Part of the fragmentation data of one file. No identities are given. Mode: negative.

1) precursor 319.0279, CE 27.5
68.9957/69; 112.9856/100

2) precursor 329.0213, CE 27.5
59.0137/43; 61.9882/3; 117.0043/4; 143.0199/4; 159.0148/66; 160.0158/5; 168.9988/4; 186.8637/3; 187.0096/100; 188.0050/14; 201.0253/15; 329.0222/5

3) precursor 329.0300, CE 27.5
242.9923/4; 258.0161/4; 269.9808/2; 270.9874/45; 271.9904/3; 283.9958/5; 285.0038/16; 286.0099/10; 298.9821/57; 299.9855/4; 312.9987/32; 314.0050/59; 315.0081/5; 329.0292/100

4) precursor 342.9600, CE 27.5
59.0137/86; 157.0354/9; 201.0253/100; 202.0270/9

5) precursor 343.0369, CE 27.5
59.0138/85; 157.0356/7; 201.0254/100; 202.0271/10; 343.0370/4

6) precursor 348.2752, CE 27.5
59.0138/100

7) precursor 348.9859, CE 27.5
61.9883/100; 206.9744/68; 207.9753/6

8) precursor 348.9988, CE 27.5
61.9883/91; 70.1037/3; 130.9930/22; 145.0087/5; 157.0088/5; 170.9878/4; 171.0246/4; 173.0035/29; 174.9827/22; 188.9984/4; 200.9984/18; 202.9776/29; 205.0010/7; 205.9972/9; 206.9743/36; 207.9338/4; 215.0140/16; 216.9926/8; 232.9879/11; 244.9880/100; 245.9910/5; 259.0024/3; 286.9981/5; 288.9781/6; 330.9881/9; 348.9987/29

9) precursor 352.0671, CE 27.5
61.9883/100; 69.2664/6

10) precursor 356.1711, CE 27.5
61.9883/100

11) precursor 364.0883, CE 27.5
59.0138/9; 61.9883/100; 71.0138/3; 96.9600/9; 101.0245/3; 191.0557/3

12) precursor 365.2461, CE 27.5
59.0138/100; 70.9004/44; 88.8933/20; 96.8756/24; 210.0996/21; 222.0734/23; 283.2646/93

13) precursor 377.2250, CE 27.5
122.0370/18; 135.0452/12; 136.0170/5; 317.9306/4; 332.1590/4; 341.2479/100; 342.2526/9

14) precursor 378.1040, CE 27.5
61.9883/100

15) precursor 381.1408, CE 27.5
59.0136/5; 74.9906/23; 91.0220/42; 93.0013/11; 159.0846/100; 160.0864/3; 161.0639/11

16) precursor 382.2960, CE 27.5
59.0137/100

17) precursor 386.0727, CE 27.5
59.0138/9; 61.9883/100; 71.0138/4; 96.9601/14; 181.0847/4; 190.0271/4; 191.0303/5; 205.0507/5; 206.0538/8

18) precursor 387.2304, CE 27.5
54.0213/21; 57.0597/24; 59.0137/100; 94.0361/27; 106.0865/27; 111.0081/22; 167.2110/23

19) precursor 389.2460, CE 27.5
59.0138/100; 61.9881/27; 177.0155/17; 226.1064/20; 249.3045/21; 383.0701/19

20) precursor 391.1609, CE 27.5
59.0138/75; 71.0138/35; 72.0215/3; 73.0296/8; 83.0137/4; 85.0295/7; 89.0243/18; 93.0706/5; 95.0502/22; 96.9600/6; 101.0245/18; 108.0213/3; 109.0657/9; 111.0810/3; 113.0245/11; 113.0609/30; 119.0350/7; 123.0814/8; 125.0602/3; 127.0764/34; 137.0607/100; 138.0637/5; 155.0713/34; 161.0456/8; 167.0714/11; 229.1438/4; 275.0175/3; 295.1029/10; 300.9979/4; 331.1752/6; 391.1585/93

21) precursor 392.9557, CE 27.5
282.9883/4; 283.9958/5; 285.0039/10; 312.9986/100; 314.0021/9

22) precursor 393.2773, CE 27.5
54.3417/39; 59.0956/36; 61.9881/100; 75.8186/41; 96.9601/66; 146.5356/46; 175.1443/49; 210.7393/41; 308.5903/47

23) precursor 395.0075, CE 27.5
243.0297/6; 255.0296/19; 271.0245/42; 272.0288/4; 299.9907/14; 300.0266/100; 301.0301/9; 315.0141/17; 315.0501/94; 316.0537/9; 395.0076/22

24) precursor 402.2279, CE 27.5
59.0137/4; 61.9883/100; 163.1126/4; 339.2318/6

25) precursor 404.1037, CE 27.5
61.9883/100

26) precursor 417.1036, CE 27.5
59.0137/49; 61.9881/6; 71.0138/39; 72.9929/6; 73.0294/9; 83.0137/5; 85.0294/12; 89.0244/30; 93.0345/25; 96.9600/14; 101.0243/20; 103.0400/8; 109.0294/6; 113.0244/19; 119.0351/7; 120.9967/7; 123.0089/28; 123.0449/10; 125.0244/49; 137.0244/59; 138.0316/7; 139.0037/6; 151.0039/14; 167.0348/12; 167.0707/7; 168.0064/8; 169.0141/63; 179.0346/5; 181.0500/8; 211.0248/25; 211.0607/14; 255.0869/10; 265.0918/6; 271.0456/31; 399.0924/6; 417.1019/100

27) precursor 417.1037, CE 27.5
59.0138/66; 71.0138/49; 72.9929/9; 73.0294/11; 75.0088/22; 83.0137/8; 85.0294/35; 87.0088/9; 89.0244/36; 91.0190/9; 93.0345/31; 95.0140/10; 99.0088/15; 101.0244/21; 103.0401/10; 108.0215/8; 109.0295/9; 113.0245/38; 123.0088/11; 123.0452/48; 125.0246/17; 137.0244/94; 151.0041/9; 153.0192/10; 167.0349/78; 169.0142/23; 179.0349/14; 211.0249/10; 241.0709/9; 249.0613/45; 265.0929/9; 267.0722/15; 271.0458/12; 399.0949/11; 399.1650/8; 417.1020/100

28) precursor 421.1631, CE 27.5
59.0138/9; 61.9883/6; 65.8851/3; 93.9482/3; 96.9602/10; 208.0724/3; 259.1539/3; 302.8462/3; 383.1333/3; 421.1632/100

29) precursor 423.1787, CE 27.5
59.0137/19; 61.9883/9; 70.0474/12; 75.9647/3; 94.8902/3; 96.9596/4; 120.9965/10; 165.0556/6; 167.0711/8; 313.1299/20; 377.8092/4; 387.1641/23; 423.1790/100

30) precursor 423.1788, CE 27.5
50.0295/8; 59.0136/26; 61.9882/8; 77.9502/7; 96.9597/7; 124.1286/7; 139.0445/8; 184.2048/9; 190.0639/8; 285.1166/8; 364.3547/8; 423.1779/100

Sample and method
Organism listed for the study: Camellia sinensis
Instrument: Q Exactive
Project: Reference metabolome of Camellia sinensis, several tissues, redundant spectra removed
